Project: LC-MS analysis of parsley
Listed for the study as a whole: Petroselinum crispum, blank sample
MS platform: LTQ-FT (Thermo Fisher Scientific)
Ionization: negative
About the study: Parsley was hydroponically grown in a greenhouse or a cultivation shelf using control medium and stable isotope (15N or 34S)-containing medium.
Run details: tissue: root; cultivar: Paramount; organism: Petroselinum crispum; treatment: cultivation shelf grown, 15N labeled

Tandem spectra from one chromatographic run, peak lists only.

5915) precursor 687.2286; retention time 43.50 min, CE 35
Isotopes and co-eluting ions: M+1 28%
Main peaks, >10%:
657.3407, 669.2672

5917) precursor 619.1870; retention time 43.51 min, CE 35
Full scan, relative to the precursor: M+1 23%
Main peaks, >10%:
227.1953, 255.1799, 273.1385, 275.0230, 308.9999, 370.9557, 372.1595, 410.1261, 413.0574, 421.2059, 443.7160, 487.4685, 531.3925, 575.2788, 576.2240, 597.9162, 601.4999, 602.5186

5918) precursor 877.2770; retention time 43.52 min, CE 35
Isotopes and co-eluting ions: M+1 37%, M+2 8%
Other peaks, <10%:
715.3054
Main peaks, >10%:
669.3270

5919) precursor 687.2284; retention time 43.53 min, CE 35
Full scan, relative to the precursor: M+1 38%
Other peaks, <10%:
657.3911
Main peaks, >10%:
669.2562

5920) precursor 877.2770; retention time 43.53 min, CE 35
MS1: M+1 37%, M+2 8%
Other peaks, <10%:
670.3372, 715.3201
Main peaks, >10%:
669.3279

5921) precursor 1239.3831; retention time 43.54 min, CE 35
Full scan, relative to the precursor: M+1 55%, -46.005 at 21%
Main peaks, >10%:
532.2311, 632.4700, 696.3166, 711.4250, 725.2975, 734.3295, 748.1261, 827.8175, 946.5093, 973.1438, 1021.5249, 1092.1104, 1118.3857, 1151.8604, 1178.1597, 1203.1625, 1209.2384, 1220.8962

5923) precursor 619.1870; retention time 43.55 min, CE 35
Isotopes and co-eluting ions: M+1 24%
Main peaks, >10%:
208.7916, 255.1567, 273.1632, 291.1666, 329.3259, 371.0941, 372.1978, 399.3505, 413.2288, 414.2739, 457.5253, 559.4589, 574.9031, 576.5159, 583.3298, 601.2972, 602.1559, 605.4224

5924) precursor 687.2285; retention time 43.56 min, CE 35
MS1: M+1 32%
Main peaks, >10%:
657.3311, 669.2881

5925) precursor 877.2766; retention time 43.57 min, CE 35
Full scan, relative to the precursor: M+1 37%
Other peaks, <10%:
521.3663, 787.7570, 816.0156, 833.4632, 834.3786, 859.2938
Main peaks, >10%:
669.3217, 670.3331, 715.2554, 716.2426

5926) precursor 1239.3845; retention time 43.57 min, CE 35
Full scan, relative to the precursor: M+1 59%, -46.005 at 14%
Main peaks, >10%:
375.6642, 647.1943, 764.1284, 766.4877, 799.0040, 833.2827, 834.8171, 946.6777, 947.8778, 1077.3767, 1091.7900, 1107.7595, 1157.0586, 1195.4443, 1208.4504, 1209.9946

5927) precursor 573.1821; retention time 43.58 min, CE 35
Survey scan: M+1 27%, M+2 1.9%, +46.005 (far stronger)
Other peaks, <10%:
206.1312, 221.1027, 222.9233, 249.1030, 250.8995, 487.4520, 489.3276
Main peaks, >10%:
191.2222, 191.9518, 205.0613, 222.1214, 235.0946, 236.0383, 265.1363, 266.0891, 267.0709, 531.0601, 557.5305

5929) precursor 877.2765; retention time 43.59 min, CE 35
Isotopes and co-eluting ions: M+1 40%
Other peaks, <10%:
670.3509, 715.2837, 716.5096, 833.3438, 859.4845
Main peaks, >10%:
669.3007

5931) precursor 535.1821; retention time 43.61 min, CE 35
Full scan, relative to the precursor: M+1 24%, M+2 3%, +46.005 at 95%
Main peaks, >10%:
329.2992, 373.2648

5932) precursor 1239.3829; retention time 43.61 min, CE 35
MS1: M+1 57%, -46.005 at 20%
Main peaks, >10%:
413.2766, 738.6515, 826.5600, 831.2260, 1032.3979, 1120.1581, 1179.5261, 1186.1332, 1209.8531

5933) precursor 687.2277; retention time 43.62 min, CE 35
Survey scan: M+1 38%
Other peaks, <10%:
657.2515
Main peaks, >10%:
658.2753, 669.3306, 670.2941

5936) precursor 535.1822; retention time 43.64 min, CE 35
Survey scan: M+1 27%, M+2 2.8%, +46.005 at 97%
Main peaks, >10%:
329.2325, 373.1624

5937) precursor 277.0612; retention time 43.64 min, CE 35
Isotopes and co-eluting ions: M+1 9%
Main peaks, >10%:
205.0793, 233.1525

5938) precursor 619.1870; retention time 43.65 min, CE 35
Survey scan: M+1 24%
Other peaks, <10%:
255.1333, 272.9909, 309.1685, 370.9203, 372.0735, 397.1895, 413.2827, 417.2330, 501.4374, 566.9952, 591.6876, 599.0262, 602.5995, 603.4521, 605.6479
Main peaks, >10%:
499.3229, 533.3094, 577.3364

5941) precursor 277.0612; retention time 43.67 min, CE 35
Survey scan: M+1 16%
Main peaks, >10%:
205.0748, 233.0834

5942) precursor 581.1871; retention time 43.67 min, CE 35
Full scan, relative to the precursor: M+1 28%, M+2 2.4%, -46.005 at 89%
Other peaks, <10%:
445.3618
Main peaks, >10%:
297.1563, 311.2828, 383.0802, 385.3153, 405.3120, 413.2496, 429.1966, 443.2921, 449.1702, 465.2952, 487.2072, 499.2907, 500.5649, 537.2951, 544.4786, 563.3797, 564.9588

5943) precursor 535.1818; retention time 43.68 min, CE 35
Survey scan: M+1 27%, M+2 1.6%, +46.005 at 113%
Main peaks, >10%:
329.1995, 373.1603

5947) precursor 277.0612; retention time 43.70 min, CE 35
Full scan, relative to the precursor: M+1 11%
Main peaks, >10%:
205.0293, 233.0685

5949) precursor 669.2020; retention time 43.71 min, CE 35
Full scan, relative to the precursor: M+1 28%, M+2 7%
Other peaks, <10%:
297.2212, 342.2184, 651.3248
Main peaks, >10%:
311.0996, 357.2653, 479.2764

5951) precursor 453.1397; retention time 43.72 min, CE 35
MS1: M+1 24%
Main peaks, >10%:
245.1166

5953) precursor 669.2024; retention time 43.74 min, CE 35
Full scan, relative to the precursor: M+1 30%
Other peaks, <10%:
342.1784
Main peaks, >10%:
311.1210, 357.2600, 479.1546

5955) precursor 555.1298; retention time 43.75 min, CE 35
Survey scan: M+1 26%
Other peaks, <10%:
205.0508, 282.8628, 358.1736, 367.1182, 409.0480, 414.9695, 469.3911, 506.3314, 507.3917, 509.3633
Main peaks, >10%:
495.2159, 511.1738, 513.3306, 537.3959

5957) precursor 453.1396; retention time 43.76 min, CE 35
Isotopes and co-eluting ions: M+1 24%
Main peaks, >10%:
245.1631

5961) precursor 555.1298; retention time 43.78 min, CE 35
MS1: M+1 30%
Other peaks, <10%:
187.0153, 315.2297, 340.0754, 393.1915, 415.1589, 431.2896, 449.1589, 483.4687, 489.8958, 507.3621, 525.3936, 528.5615
Main peaks, >10%:
205.0973, 277.1893, 495.1911, 511.2348, 513.3394, 537.5087

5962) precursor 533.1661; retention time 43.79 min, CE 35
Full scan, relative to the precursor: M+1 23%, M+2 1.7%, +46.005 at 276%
Other peaks, <10%:
297.3130, 369.2740
Main peaks, >10%:
341.2410, 353.1622, 371.0364

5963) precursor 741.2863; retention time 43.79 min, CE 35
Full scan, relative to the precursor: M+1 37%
Other peaks, <10%:
347.1951, 369.1948, 515.1079, 531.1990, 545.2916, 649.3287, 667.5613, 695.2912, 722.9180
Main peaks, >10%:
277.0627, 491.4149, 529.4270, 565.4826, 697.2925, 723.5573

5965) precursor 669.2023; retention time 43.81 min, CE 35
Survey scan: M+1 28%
Other peaks, <10%:
342.2831, 480.2422
Main peaks, >10%:
311.1013, 312.2180, 357.2077, 358.2495, 479.2044

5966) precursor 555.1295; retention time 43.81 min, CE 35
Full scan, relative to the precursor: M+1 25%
Other peaks, <10%:
367.2627, 391.3389, 469.3986, 489.7927, 493.6764, 507.1544
Main peaks, >10%:
205.1146, 277.0651, 415.2384, 495.1949, 511.2953, 513.2724

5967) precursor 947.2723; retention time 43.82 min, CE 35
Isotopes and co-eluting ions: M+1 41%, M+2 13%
Main peaks, >10%:
489.4092, 613.3943, 619.8395, 650.3537, 668.5043, 669.2565, 785.3543, 822.2164, 827.0357, 840.3607, 846.0151, 858.1942, 866.3470, 875.4944, 898.8148, 902.2253, 903.3401, 928.5682

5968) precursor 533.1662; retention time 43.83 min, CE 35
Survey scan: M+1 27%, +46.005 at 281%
Other peaks, <10%:
489.2386
Main peaks, >10%:
341.2812, 353.2520, 371.1525

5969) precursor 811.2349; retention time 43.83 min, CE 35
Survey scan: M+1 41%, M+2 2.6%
Other peaks, <10%:
372.8610, 473.2529, 533.2055, 577.1063, 649.1396, 659.4598, 739.5833, 765.0854, 766.2518, 793.3965
Main peaks, >10%:
277.1504, 767.3588

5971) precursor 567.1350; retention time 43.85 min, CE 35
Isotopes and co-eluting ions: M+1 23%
Other peaks, <10%:
431.2090, 523.3391
Main peaks, >10%:
399.1812, 417.2105, 535.3087

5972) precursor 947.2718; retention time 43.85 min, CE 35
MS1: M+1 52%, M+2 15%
Main peaks, >10%:
451.3571, 530.2462, 607.2084, 608.9220, 669.3769, 716.9547, 785.4268, 796.2404, 807.3604, 813.1145, 817.2614, 820.6548, 825.0886, 885.1954, 902.4229, 903.5235, 923.3960, 929.0333

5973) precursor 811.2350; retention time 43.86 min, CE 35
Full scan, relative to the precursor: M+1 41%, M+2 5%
Other peaks, <10%:
276.0722, 473.4422, 533.3035, 643.5576, 650.7653, 714.3054, 724.2949, 731.4082, 765.6826, 767.9285
Main peaks, >10%:
277.0291, 767.2625

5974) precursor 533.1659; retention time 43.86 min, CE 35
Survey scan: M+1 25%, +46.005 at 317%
Other peaks, <10%:
297.1229, 370.3825
Main peaks, >10%:
341.2250, 353.1619, 371.1436

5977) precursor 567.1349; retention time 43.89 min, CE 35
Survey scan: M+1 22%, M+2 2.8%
Other peaks, <10%:
523.3287
Main peaks, >10%:
399.1876, 417.1948, 535.3099

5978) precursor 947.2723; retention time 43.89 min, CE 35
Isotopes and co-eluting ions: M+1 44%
Main peaks, >10%:
275.9130, 353.3506, 459.4206, 669.0542, 741.3338, 742.4666, 771.5327, 784.2359, 811.8507, 859.9351, 875.2685, 899.7032, 902.3444, 903.2768, 916.3741, 928.0515, 928.9639, 929.7758

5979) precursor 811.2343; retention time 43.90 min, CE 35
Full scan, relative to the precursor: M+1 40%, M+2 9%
Other peaks, <10%:
275.2210, 309.1885, 422.8276, 473.5344, 516.7344, 533.0397, 590.5040, 605.0945, 609.3934, 631.3985, 695.6239, 707.3854, 793.4437
Main peaks, >10%:
277.0660, 688.8665, 722.5663, 767.2252, 792.4382

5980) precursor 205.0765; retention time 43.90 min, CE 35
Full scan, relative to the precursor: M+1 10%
Main peaks, >10%:
116.9836, 143.0540, 161.0402, 187.0575

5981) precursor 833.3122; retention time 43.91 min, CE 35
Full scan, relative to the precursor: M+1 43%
Other peaks, <10%:
410.8834, 479.2791, 493.3937, 525.3102, 605.9276, 622.2846, 657.4595, 671.2711, 745.5546, 788.3900, 794.0153, 797.6854, 814.7750, 815.4869
Main peaks, >10%:
607.1378, 786.3465, 787.2719, 789.4123

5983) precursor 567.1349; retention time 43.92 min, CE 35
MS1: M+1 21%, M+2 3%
Main peaks, >10%:
399.1779, 417.1805, 535.2008

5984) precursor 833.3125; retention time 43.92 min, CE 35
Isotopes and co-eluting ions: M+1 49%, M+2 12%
Other peaks, <10%:
411.1490, 509.2679, 671.4782, 711.4727, 733.0714, 737.2740, 788.7936, 815.1269, 824.0704
Main peaks, >10%:
299.2067, 607.1456, 786.0878, 787.1061, 789.4150

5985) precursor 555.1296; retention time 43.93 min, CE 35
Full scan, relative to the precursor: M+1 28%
Other peaks, <10%:
393.6916, 490.5712, 508.2115
Main peaks, >10%:
205.1240, 277.0919, 312.3318, 416.1482, 476.5347, 495.2108, 496.2685, 507.3544, 511.3846, 512.3223, 513.3355, 514.3016, 525.6118, 526.2556, 538.2542

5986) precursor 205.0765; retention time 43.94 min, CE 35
Main peaks, >10%:
116.9390, 143.0123, 160.9857, 187.0338

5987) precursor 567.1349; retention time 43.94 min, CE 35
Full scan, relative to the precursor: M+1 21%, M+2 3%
Other peaks, <10%:
536.3104
Main peaks, >10%:
399.1907, 400.2103, 417.1625, 418.2505, 535.1771

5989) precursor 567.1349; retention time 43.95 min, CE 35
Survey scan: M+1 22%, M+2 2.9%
Other peaks, <10%:
536.2808
Main peaks, >10%:
399.2212, 400.1904, 417.1988, 418.3138, 535.2227

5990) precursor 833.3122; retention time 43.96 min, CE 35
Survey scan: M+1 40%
Other peaks, <10%:
431.3755, 730.6393, 771.2728, 815.4976
Main peaks, >10%:
607.0293, 786.2606, 787.1513, 788.5667, 789.4737

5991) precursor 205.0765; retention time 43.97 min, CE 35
Main peaks, >10%:
116.9668, 143.0520, 161.0222, 187.0871

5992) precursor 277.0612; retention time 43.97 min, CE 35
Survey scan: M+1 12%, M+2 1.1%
Other peaks, <10%:
233.1981
Main peaks, >10%:
205.0716, 206.1500, 234.1667

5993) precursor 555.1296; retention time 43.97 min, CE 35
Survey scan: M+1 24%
Main peaks, >10%:
205.0373, 206.0473, 277.1685, 278.1182, 380.2123, 384.4184, 416.3046, 426.7192, 494.2018, 496.2908, 498.4014, 511.3393, 512.1989, 513.3372, 514.2233, 532.6161, 537.1518, 538.3849

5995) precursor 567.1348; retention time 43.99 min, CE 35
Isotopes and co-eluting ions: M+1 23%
Other peaks, <10%:
536.2519
Main peaks, >10%:
399.1865, 400.2122, 417.2149, 418.2869, 535.2070

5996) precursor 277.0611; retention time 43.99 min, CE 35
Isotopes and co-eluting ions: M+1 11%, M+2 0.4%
Main peaks, >10%:
205.0604, 206.0844, 234.1791

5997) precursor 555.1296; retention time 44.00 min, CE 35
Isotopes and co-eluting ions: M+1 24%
Main peaks, >10%:
206.1414, 277.1747, 278.0612, 383.1315, 415.2145, 484.0432, 493.2862, 495.4569, 496.3781, 508.3266, 511.3974, 512.1791, 513.5322, 514.3246, 519.1458, 534.1447, 537.4926, 538.3738

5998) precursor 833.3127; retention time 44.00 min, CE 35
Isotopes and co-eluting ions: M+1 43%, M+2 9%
Other peaks, <10%:
556.0638, 671.2740, 701.4194, 789.4258, 790.4031, 815.3907, 816.4138
Main peaks, >10%:
607.1960, 787.1155, 788.1940

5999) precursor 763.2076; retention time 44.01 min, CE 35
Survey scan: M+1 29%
Other peaks, <10%:
285.2050, 311.1886, 417.2784, 451.2952, 554.2920, 581.2838, 621.1986, 715.3026, 719.3505, 727.4088
Main peaks, >10%:
399.1837, 566.0467, 567.2956, 745.2502

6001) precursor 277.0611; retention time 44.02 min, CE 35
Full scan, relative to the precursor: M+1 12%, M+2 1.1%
Other peaks, <10%:
233.1138
Main peaks, >10%:
205.0673, 206.0588, 234.0861

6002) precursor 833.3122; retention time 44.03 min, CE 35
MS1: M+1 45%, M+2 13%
Other peaks, <10%:
411.1374, 491.3218, 607.2994, 640.3409, 660.2107, 789.3492, 790.2202, 816.4167
Main peaks, >10%:
787.0612, 788.1332

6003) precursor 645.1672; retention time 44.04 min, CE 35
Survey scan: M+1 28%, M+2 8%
Other peaks, <10%:
627.3594
Main peaks, >10%:
601.3705

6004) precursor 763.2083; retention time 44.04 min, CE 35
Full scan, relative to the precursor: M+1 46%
Other peaks, <10%:
285.1860, 417.2642, 451.2471, 563.3212, 581.1932, 621.3259, 715.3221, 727.1590
Main peaks, >10%:
399.1820, 554.2682, 566.1448, 567.3243, 745.2697

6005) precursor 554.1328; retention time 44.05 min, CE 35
Main peaks, >10%:
342.2648, 344.2584, 369.2029, 415.9991, 432.4174, 493.2224, 505.1765, 506.3965, 509.3828, 510.4329, 511.4966, 512.4260, 517.1484, 519.1539, 524.0571, 525.0522, 537.3664, 544.0550

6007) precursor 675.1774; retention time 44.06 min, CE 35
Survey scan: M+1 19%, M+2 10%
Other peaks, <10%:
363.2695, 507.3452, 528.2432, 542.3438, 589.1544, 603.1064, 608.8931, 610.9731, 628.4301, 629.2908, 630.4051
Main peaks, >10%:
343.1181, 345.2537, 383.2634, 586.8124, 587.4317, 631.3870, 657.3406

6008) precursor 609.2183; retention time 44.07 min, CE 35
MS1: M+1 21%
Other peaks, <10%:
315.2280, 332.9554, 401.4604, 427.2030, 432.0269, 433.2020, 457.3633, 465.1866
Main peaks, >10%:
445.3219, 493.1776, 537.1213, 565.2941, 591.1300

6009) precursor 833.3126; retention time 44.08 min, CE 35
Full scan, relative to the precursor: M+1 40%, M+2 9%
Main peaks, >10%:
509.3712, 521.3164, 556.2164, 606.9785, 626.3583, 632.1443, 638.3093, 702.2785, 744.5345, 747.8990, 772.2048, 787.0681, 788.0095, 789.5454, 790.5052, 801.4322, 816.3444, 818.4860

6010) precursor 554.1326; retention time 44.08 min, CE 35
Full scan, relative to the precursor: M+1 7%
Main peaks, >10%:
311.1545, 343.3841, 391.2147, 401.0225, 450.3531, 493.2517, 494.4564, 505.3746, 506.4287, 509.3467, 511.3996, 512.1624, 517.5585, 518.3321, 523.2607, 524.3156, 531.8369, 535.2491

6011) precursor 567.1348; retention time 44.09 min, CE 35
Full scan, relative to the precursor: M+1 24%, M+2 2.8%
Other peaks, <10%:
432.0875, 524.4300, 537.2114
Main peaks, >10%:
399.2590, 400.2289, 401.1947, 417.2289, 418.1965, 419.2079, 465.2964, 536.2463

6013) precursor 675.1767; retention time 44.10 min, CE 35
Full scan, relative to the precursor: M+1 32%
Other peaks, <10%:
311.0446, 345.3162, 363.2231, 425.2566, 493.3923, 511.5613, 585.3099, 589.2994, 629.3440, 644.8354, 656.3539
Main peaks, >10%:
343.1733, 383.1487, 507.2413, 586.9587, 630.6541, 631.3789, 657.1251

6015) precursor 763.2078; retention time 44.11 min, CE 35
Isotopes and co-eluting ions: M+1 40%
Other peaks, <10%:
285.2210, 417.3059, 435.3362, 451.2009, 554.2803, 563.2672, 621.2018, 715.3463, 719.4014, 725.3558, 727.2597
Main peaks, >10%:
399.1499, 566.1629, 567.2902, 745.3725

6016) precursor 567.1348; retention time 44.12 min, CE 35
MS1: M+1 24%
Other peaks, <10%:
524.2654, 537.3325
Main peaks, >10%:
399.2668, 400.2216, 401.2950, 417.2512, 418.2318, 419.2870, 465.3868, 536.1955

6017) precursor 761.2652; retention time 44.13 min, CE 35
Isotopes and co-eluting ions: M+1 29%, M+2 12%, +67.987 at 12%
Other peaks, <10%:
585.3111, 587.6144, 598.8203, 679.9560, 716.3405, 717.3876, 743.1796
Main peaks, >10%:
553.1424, 714.4600, 725.3449

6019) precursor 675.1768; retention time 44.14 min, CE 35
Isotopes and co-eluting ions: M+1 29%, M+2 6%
Other peaks, <10%:
311.1223, 343.1029, 405.2219, 424.9813, 511.1486, 513.3087, 544.9919, 592.5249, 629.4160, 657.3080
Main peaks, >10%:
345.3235, 363.3013, 383.0856, 507.2983, 586.9586, 631.1932
